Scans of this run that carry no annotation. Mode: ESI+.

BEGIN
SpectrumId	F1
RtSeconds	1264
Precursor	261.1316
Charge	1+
m/z & intensidade \\
261.1308 & 100 \\
107.9670 & 10 \\
58.0656 & 4 \\
194.0112 & 3 \\
144.1904 & 2 \\
249.1968 & 2 \\
END

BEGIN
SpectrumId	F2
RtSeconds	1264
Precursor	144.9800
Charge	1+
m/z & intensidade \\
121.9661 & 100 \\
62.9295 & 17 \\
103.9556 & 11 \\
144.9822 & 4 \\
END

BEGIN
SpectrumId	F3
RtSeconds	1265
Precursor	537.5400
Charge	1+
m/z & intensidade \\
282.2780 & 100 \\
299.3059 & 39 \\
281.2947 & 25 \\
482.3304 & 5 \\
283.2815 & 5 \\
382.0590 & 5 \\
90.9768 & 4 \\
315.9382 & 4 \\
277.9238 & 4 \\
129.9624 & 4 \\
69.9800 & 3 \\
END

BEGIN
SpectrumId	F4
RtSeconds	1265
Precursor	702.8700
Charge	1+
m/z & intensidade \\
226.9520 & 100 \\
158.9644 & 59 \\
90.9766 & 54 \\
362.9253 & 6 \\
227.2013 & 4 \\
303.7218 & 4 \\
395.8215 & 4 \\
138.8680 & 4 \\
64.0805 & 3 \\
70.8840 & 3 \\
END

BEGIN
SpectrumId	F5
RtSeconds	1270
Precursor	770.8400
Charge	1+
m/z & intensidade \\
226.9515 & 100 \\
158.9643 & 56 \\
90.9767 & 48 \\
362.9268 & 10 \\
591.5516 & 7 \\
331.8057 & 7 \\
611.6364 & 7 \\
531.3013 & 7 \\
717.7827 & 6 \\
169.0917 & 6 \\
79.0024 & 5 \\
END

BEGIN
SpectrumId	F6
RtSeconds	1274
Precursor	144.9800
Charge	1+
m/z & intensidade \\
121.9661 & 100 \\
62.9295 & 17 \\
103.9555 & 11 \\
144.9822 & 4 \\
END

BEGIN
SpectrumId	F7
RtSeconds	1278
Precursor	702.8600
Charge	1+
m/z & intensidade \\
226.9516 & 100 \\
158.9641 & 51 \\
90.9767 & 40 \\
362.9273 & 7 \\
294.9383 & 4 \\
END

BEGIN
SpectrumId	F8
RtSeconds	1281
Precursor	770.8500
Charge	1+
m/z & intensidade \\
226.9516 & 100 \\
158.9639 & 57 \\
90.9768 & 47 \\
391.3260 & 8 \\
294.9372 & 7 \\
698.3442 & 6 \\
629.3258 & 6 \\
240.2738 & 5 \\
70.0588 & 5 \\
END

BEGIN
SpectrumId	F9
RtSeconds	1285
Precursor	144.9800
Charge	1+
m/z & intensidade \\
121.9662 & 100 \\
62.9295 & 17 \\
103.9556 & 12 \\
144.9822 & 4 \\
END

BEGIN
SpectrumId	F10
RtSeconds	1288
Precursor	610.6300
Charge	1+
m/z & intensidade \\
282.2783 & 100 \\
310.3098 & 97 \\
281.2941 & 41 \\
309.3255 & 30 \\
565.5661 & 23 \\
327.3382 & 23 \\
135.0029 & 13 \\
299.3074 & 12 \\
311.3141 & 8 \\
470.8297 & 6 \\
165.0664 & 5 \\
82.9466 & 5 \\
59.9658 & 5 \\
END

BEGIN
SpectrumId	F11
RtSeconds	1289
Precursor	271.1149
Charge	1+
m/z & intensidade \\
271.1150 & 100 \\
135.0027 & 32 \\
225.1094 & 5 \\
162.9987 & 4 \\
99.9522 & 2 \\
72.0900 & 2 \\
51.0198 & 2 \\
END

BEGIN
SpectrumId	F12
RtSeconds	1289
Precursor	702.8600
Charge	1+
m/z & intensidade \\
226.9515 & 100 \\
90.9766 & 61 \\
158.9641 & 59 \\
362.9275 & 15 \\
691.7859 & 3 \\
END

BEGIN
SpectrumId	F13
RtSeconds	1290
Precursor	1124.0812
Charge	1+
m/z & intensidade \\
587.5493 & 100 \\
559.5183 & 91 \\
560.5205 & 21 \\
588.5537 & 14 \\
841.1555 & 5 \\
1000.1190 & 4 \\
1025.9304 & 4 \\
128.1271 & 4 \\
74.9854 & 3 \\
END

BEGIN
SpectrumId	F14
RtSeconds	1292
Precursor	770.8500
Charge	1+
m/z & intensidade \\
226.9515 & 100 \\
90.9766 & 53 \\
158.9640 & 52 \\
362.9259 & 8 \\
553.8268 & 6 \\
641.2712 & 6 \\
484.8234 & 6 \\
687.8400 & 6 \\
91.9320 & 4 \\
85.0199 & 4 \\
56.0125 & 3 \\
END

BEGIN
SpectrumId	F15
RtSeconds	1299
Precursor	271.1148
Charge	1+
m/z & intensidade \\
271.1150 & 100 \\
135.0029 & 36 \\
230.1406 & 5 \\
162.9982 & 4 \\
225.1092 & 3 \\
151.0003 & 3 \\
75.9375 & 2 \\
64.9779 & 2 \\
END

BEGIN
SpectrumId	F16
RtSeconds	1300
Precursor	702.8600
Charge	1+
m/z & intensidade \\
226.9516 & 100 \\
158.9641 & 73 \\
90.9766 & 59 \\
362.9272 & 17 \\
459.9566 & 3 \\
184.0566 & 3 \\
END

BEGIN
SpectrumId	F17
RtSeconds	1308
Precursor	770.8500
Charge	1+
m/z & intensidade \\
226.9517 & 100 \\
90.9769 & 49 \\
158.9643 & 49 \\
362.9283 & 19 \\
430.9117 & 5 \\
570.7205 & 5 \\
493.1653 & 5 \\
476.5582 & 5 \\
250.0500 & 5 \\
130.0828 & 4 \\
313.1019 & 4 \\
END

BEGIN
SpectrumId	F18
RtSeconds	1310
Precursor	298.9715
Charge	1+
m/z & intensidade \\
162.9978 & 100 \\
90.9768 & 34 \\
184.8888 & 5 \\
135.0029 & 4 \\
230.9856 & 3 \\
END

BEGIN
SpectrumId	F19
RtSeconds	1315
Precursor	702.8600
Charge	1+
m/z & intensidade \\
226.9515 & 100 \\
158.9639 & 66 \\
90.9767 & 55 \\
362.9273 & 14 \\
616.4121 & 4 \\
601.3411 & 3 \\
301.3203 & 3 \\
430.9107 & 3 \\
438.4873 & 3 \\
END

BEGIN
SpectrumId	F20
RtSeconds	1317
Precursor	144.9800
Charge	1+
m/z & intensidade \\
121.9662 & 100 \\
62.9294 & 16 \\
103.9556 & 11 \\
144.9822 & 4 \\
END

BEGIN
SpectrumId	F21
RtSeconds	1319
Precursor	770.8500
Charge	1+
m/z & intensidade \\
226.9517 & 100 \\
158.9644 & 54 \\
90.9767 & 40 \\
362.9260 & 14 \\
678.5026 & 5 \\
544.4712 & 4 \\
138.8428 & 4 \\
164.1037 & 4 \\
END

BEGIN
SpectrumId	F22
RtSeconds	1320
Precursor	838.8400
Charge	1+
m/z & intensidade \\
226.9517 & 100 \\
158.9641 & 61 \\
90.9767 & 41 \\
430.9111 & 14 \\
362.9256 & 14 \\
87.0444 & 13 \\
636.7917 & 8 \\
END

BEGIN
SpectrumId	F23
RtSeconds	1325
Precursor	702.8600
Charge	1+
m/z & intensidade \\
226.9517 & 100 \\
158.9642 & 56 \\
90.9767 & 51 \\
362.9261 & 13 \\
END

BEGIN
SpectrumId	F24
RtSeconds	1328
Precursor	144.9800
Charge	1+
m/z & intensidade \\
121.9661 & 100 \\
62.9294 & 16 \\
103.9556 & 11 \\
144.9822 & 4 \\
END

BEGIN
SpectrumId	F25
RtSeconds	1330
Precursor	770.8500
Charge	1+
m/z & intensidade \\
226.9516 & 100 \\
90.9767 & 48 \\
158.9642 & 47 \\
362.9277 & 8 \\
430.9133 & 6 \\
663.6906 & 5 \\
434.8709 & 4 \\
568.3280 & 4 \\
294.9408 & 4 \\
164.1495 & 3 \\
122.9205 & 3 \\
END

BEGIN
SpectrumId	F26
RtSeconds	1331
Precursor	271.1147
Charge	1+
m/z & intensidade \\
271.1149 & 100 \\
135.0029 & 32 \\
162.9980 & 5 \\
231.1255 & 3 \\
116.9931 & 3 \\
END

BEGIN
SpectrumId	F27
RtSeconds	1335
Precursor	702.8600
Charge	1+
m/z & intensidade \\
226.9517 & 100 \\
90.9767 & 58 \\
158.9641 & 56 \\
362.9278 & 15 \\
59.0497 & 7 \\
294.9388 & 3 \\
END

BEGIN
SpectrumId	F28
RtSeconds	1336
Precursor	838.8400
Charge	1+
m/z & intensidade \\
226.9515 & 100 \\
158.9642 & 43 \\
90.9766 & 34 \\
362.9253 & 17 \\
430.9149 & 5 \\
655.0031 & 5 \\
511.6793 & 5 \\
313.9238 & 4 \\
109.0110 & 3 \\
END

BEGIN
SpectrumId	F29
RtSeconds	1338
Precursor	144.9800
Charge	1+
m/z & intensidade \\
121.9662 & 100 \\
62.9295 & 16 \\
103.9556 & 12 \\
144.9822 & 4 \\
END

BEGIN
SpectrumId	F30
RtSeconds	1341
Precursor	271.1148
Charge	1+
m/z & intensidade \\
271.1149 & 100 \\
135.0027 & 35 \\
162.9986 & 3 \\
230.0921 & 2 \\
90.9767 & 2 \\
END

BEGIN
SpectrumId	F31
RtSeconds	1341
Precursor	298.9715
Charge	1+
m/z & intensidade \\
162.9978 & 100 \\
90.9766 & 29 \\
184.8889 & 9 \\
END

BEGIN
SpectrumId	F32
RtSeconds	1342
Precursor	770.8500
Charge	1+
m/z & intensidade \\
226.9516 & 100 \\
158.9641 & 43 \\
90.9766 & 40 \\
362.9268 & 16 \\
END

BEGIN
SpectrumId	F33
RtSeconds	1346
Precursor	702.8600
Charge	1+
m/z & intensidade \\
226.9517 & 100 \\
158.9641 & 58 \\
90.9767 & 50 \\
362.9294 & 13 \\
END

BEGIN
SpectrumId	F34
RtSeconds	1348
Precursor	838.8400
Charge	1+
m/z & intensidade \\
226.9518 & 100 \\
158.9641 & 48 \\
90.9765 & 30 \\
362.9286 & 8 \\
430.9139 & 8 \\
663.2444 & 5 \\
374.9820 & 4 \\
438.8011 & 4 \\
364.3863 & 4 \\
61.0705 & 3 \\
END

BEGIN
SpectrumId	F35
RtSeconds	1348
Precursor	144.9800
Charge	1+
m/z & intensidade \\
121.9662 & 100 \\
62.9295 & 16 \\
103.9556 & 11 \\
144.9822 & 4 \\
END

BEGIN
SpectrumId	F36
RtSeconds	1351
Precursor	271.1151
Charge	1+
m/z & intensidade \\
271.1149 & 100 \\
135.0028 & 35 \\
162.9982 & 9 \\
230.1405 & 6 \\
225.1103 & 5 \\
65.0097 & 2 \\
64.9871 & 2 \\
END

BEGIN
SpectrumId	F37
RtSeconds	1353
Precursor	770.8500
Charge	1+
m/z & intensidade \\
226.9516 & 100 \\
158.9641 & 72 \\
90.9766 & 47 \\
362.9255 & 14 \\
294.9403 & 5 \\
260.0984 & 4 \\
END

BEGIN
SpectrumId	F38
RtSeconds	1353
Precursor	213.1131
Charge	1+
m/z & intensidade \\
213.1134 & 100 \\
119.0600 & 2 \\
172.0864 & 2 \\
135.9924 & 2 \\
91.0541 & 2 \\
152.9582 & 2 \\
200.0876 & 1 \\
166.1987 & 1 \\
101.8608 & 1 \\
END

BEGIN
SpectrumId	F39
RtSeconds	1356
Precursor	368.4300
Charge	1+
m/z & intensidade \\
368.4250 & 100 \\
90.9766 & 15 \\
64.9779 & 5 \\
162.9971 & 4 \\
END

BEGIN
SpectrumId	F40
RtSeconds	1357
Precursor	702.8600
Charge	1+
m/z & intensidade \\
226.9517 & 100 \\
158.9642 & 48 \\
90.9767 & 48 \\
362.9280 & 14 \\
END

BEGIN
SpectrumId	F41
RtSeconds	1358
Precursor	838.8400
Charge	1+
m/z & intensidade \\
226.9516 & 100 \\
158.9642 & 60 \\
90.9766 & 53 \\
362.9262 & 19 \\
169.0400 & 5 \\
238.2786 & 4 \\
327.2090 & 4 \\
381.0415 & 4 \\
209.0386 & 3 \\
END

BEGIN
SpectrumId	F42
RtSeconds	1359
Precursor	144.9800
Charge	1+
m/z & intensidade \\
121.9662 & 100 \\
62.9294 & 16 \\
103.9556 & 11 \\
144.9822 & 4 \\
END

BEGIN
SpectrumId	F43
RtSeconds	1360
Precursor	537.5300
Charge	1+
m/z & intensidade \\
282.2784 & 100 \\
281.2949 & 30 \\
299.3051 & 17 \\
282.3063 & 5 \\
283.2828 & 4 \\
END

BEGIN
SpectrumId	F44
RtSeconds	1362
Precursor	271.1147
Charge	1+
m/z & intensidade \\
271.1148 & 100 \\
135.0028 & 35 \\
230.1402 & 6 \\
162.9977 & 3 \\
225.1125 & 3 \\
END

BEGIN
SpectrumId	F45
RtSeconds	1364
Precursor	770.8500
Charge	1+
m/z & intensidade \\
226.9517 & 100 \\
158.9640 & 57 \\
90.9766 & 56 \\
362.9261 & 25 \\
430.9144 & 4 \\
472.2676 & 3 \\
END

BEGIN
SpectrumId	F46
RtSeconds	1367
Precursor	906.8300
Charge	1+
m/z & intensidade \\
226.9517 & 100 \\
158.9640 & 47 \\
90.9765 & 42 \\
362.9282 & 10 \\
430.9185 & 8 \\
541.5493 & 7 \\
772.0769 & 6 \\
873.4843 & 6 \\
746.6627 & 6 \\
223.2251 & 5 \\
76.0012 & 5 \\
179.0367 & 5 \\
136.1507 & 5 \\
113.9709 & 5 \\
END

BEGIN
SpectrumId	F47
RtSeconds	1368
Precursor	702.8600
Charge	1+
m/z & intensidade \\
226.9516 & 100 \\
158.9642 & 56 \\
90.9767 & 50 \\
362.9267 & 14 \\
END

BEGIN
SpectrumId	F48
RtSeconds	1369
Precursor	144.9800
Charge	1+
m/z & intensidade \\
121.9662 & 100 \\
62.9295 & 17 \\
103.9556 & 11 \\
144.9822 & 4 \\
END

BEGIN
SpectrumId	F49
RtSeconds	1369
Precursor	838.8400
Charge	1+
m/z & intensidade \\
226.9517 & 100 \\
158.9642 & 48 \\
90.9767 & 32 \\
362.9289 & 15 \\
430.9155 & 6 \\
427.2813 & 4 \\
242.2302 & 3 \\
111.0302 & 3 \\
END

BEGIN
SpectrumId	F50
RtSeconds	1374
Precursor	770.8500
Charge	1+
m/z & intensidade \\
226.9517 & 100 \\
158.9642 & 59 \\
90.9767 & 50 \\
362.9271 & 14 \\
294.9387 & 4 \\
END

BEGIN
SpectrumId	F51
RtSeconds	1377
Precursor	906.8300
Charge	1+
m/z & intensidade \\
226.9517 & 100 \\
158.9641 & 50 \\
90.9767 & 32 \\
104.9156 & 5 \\
251.2245 & 5 \\
65.9173 & 5 \\
END

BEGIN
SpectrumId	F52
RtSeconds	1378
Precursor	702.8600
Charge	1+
m/z & intensidade \\
226.9517 & 100 \\
158.9641 & 62 \\
90.9767 & 53 \\
362.9259 & 14 \\
END

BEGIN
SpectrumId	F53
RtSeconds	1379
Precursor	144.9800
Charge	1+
m/z & intensidade \\
121.9662 & 100 \\
62.9295 & 17 \\
103.9556 & 12 \\
144.9822 & 4 \\
END

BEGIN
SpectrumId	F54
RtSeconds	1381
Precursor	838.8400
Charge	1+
m/z & intensidade \\
226.9517 & 100 \\
158.9639 & 53 \\
90.9766 & 41 \\
362.9259 & 18 \\
430.9124 & 7 \\
294.9401 & 6 \\
186.2287 & 4 \\
403.7755 & 4 \\
449.2031 & 4 \\
403.1382 & 4 \\
197.0991 & 3 \\
END

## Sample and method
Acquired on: Q-Exactive plus
Sample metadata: material: NIH standard mixture; method: MS1 resolution 17K, TOP8; dose: concentration level 2; run type: standard
Project: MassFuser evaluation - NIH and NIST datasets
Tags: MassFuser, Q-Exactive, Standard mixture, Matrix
